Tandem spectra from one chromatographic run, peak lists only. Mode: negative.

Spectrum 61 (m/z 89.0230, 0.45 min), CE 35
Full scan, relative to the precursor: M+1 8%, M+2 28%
m/e INTENSITY
89.0229 100
73.0103 6
55.9114 5

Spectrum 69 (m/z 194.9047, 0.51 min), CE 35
m/e INTENSITY
194.9047 100
176.9283 33
176.8938 30
72.0976 10

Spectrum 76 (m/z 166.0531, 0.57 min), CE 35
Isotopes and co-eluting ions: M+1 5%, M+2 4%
m/e INTENSITY
166.0530 100
122.9660 2
80.9637 3
79.9559 35
68.9944 4

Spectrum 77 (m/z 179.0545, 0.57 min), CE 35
m/e INTENSITY
179.0549 100
149.0167 97
87.0073 85
80.0541 96
50.0498 72

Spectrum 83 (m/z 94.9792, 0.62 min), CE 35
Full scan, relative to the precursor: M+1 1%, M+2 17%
m/e INTENSITY
94.9791 77
76.9686 100

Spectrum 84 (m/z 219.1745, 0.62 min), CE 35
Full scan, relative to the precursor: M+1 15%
m/e INTENSITY
219.2646 1
219.2196 1
219.1746 100
219.1161 1
219.0961 1

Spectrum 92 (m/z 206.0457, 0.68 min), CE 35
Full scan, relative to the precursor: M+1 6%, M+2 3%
m/e INTENSITY
166.0530 100
79.9558 6

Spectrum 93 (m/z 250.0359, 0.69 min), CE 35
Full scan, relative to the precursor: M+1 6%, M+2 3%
m/e INTENSITY
166.0531 100
79.9562 3

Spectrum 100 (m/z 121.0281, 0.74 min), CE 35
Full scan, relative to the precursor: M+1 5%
m/e INTENSITY
121.0279 100
94.9921 9
93.0330 15
79.9556 16
78.8908 7

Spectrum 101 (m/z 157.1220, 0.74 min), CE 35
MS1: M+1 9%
m/e INTENSITY
157.1221 100
134.9720 4
115.9177 3
113.0593 12
108.8495 3
90.9700 29
74.9918 3

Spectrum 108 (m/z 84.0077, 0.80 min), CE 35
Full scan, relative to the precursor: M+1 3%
m/e INTENSITY
77.0573 92
69.3242 100
61.2432 96
54.1849 83
52.6524 87

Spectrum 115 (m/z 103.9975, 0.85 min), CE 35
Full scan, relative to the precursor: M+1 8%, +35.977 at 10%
m/e INTENSITY
90.8820 3
79.3816 3
75.6669 3
60.0077 100

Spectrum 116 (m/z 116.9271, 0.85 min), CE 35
m/e INTENSITY
116.9270 100
109.0689 5
99.9243 20
90.9504 4
74.9923 5
73.0281 40
72.9682 21
60.9917 63

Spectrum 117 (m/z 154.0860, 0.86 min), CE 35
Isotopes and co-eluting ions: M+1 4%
m/e INTENSITY
154.0862 100
127.0251 17
117.4257 12
85.0029 18
84.3828 12

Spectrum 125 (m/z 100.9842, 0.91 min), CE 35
m/e INTENSITY
99.0412 5
61.9869 2
60.9917 57
57.0331 3
56.9944 100

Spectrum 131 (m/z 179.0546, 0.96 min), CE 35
m/e INTENSITY
148.0448 83
127.7745 96
113.8145 91
103.3809 79
91.2439 100
83.1993 66
63.1424 70
62.6197 64
57.9953 66
51.0258 66
50.7508 67

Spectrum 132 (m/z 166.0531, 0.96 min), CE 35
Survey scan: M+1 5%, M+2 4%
m/e INTENSITY
166.0531 100
122.9663 1
80.9637 3
79.9559 34
68.9943 4

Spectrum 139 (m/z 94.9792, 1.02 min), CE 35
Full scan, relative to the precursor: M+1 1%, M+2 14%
m/e INTENSITY
94.9791 77
76.9686 100

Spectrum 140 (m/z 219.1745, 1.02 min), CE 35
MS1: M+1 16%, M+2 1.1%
m/e INTENSITY
219.2724 1
219.2508 1
219.2195 1
219.1746 100
219.0905 1

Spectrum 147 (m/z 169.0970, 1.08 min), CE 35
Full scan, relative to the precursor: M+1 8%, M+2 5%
m/e INTENSITY
169.0970 100
125.0957 5
98.8922 3
96.9726 2
71.0123 6
61.0194 2

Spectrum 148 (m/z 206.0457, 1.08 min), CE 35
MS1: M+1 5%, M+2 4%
m/e INTENSITY
166.0531 100
79.9557 6

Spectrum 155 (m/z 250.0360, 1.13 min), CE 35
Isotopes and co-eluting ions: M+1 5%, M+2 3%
m/e INTENSITY
166.0531 100
166.0305 2
79.9559 4

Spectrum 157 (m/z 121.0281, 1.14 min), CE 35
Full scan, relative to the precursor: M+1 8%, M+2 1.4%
m/e INTENSITY
121.0279 100
94.9913 10
93.0331 24
79.9559 13
57.9891 9

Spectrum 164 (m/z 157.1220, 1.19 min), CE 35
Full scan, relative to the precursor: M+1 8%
m/e INTENSITY
157.1221 100
113.0596 12
90.9700 26

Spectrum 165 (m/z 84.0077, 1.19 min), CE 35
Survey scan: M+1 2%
m/e INTENSITY
81.9337 100
69.0088 80
66.2588 93
56.9071 96
51.8392 75

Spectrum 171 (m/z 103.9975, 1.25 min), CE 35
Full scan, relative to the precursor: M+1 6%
m/e INTENSITY
95.3563 3
91.2437 7
74.8988 3
67.4984 3
67.2520 3
60.0077 100
59.1462 3
57.5558 3
53.8587 3
53.4302 3

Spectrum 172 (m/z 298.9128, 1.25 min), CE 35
m/e INTENSITY
298.9130 15
280.9024 100
259.1049 10
214.9131 20
84.0844 4

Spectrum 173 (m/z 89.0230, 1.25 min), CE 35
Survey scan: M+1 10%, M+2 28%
m/e INTENSITY
89.0229 100
73.0101 9
51.5574 4
51.4583 4

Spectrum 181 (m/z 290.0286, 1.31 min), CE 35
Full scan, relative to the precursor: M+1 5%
m/e INTENSITY
273.9788 11
185.4956 12
166.0532 100
117.2718 9
109.5862 9
106.5748 10
98.6608 9
64.5749 8
56.4311 8
51.2372 8
50.5728 8

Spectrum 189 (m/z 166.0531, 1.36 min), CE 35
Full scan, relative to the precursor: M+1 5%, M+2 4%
m/e INTENSITY
166.0531 100
80.9638 3
79.9559 36
68.9944 5

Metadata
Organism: Mus musculus
Mass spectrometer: Thermo Q Exactive Orbitrap
Time: embryonic day 15
Material: fetal brain
Genotype: wild type dam
Treatment: 13C-glucose infusion of dam for 3 hours
Health: normal pregnancy (euglycemic)
This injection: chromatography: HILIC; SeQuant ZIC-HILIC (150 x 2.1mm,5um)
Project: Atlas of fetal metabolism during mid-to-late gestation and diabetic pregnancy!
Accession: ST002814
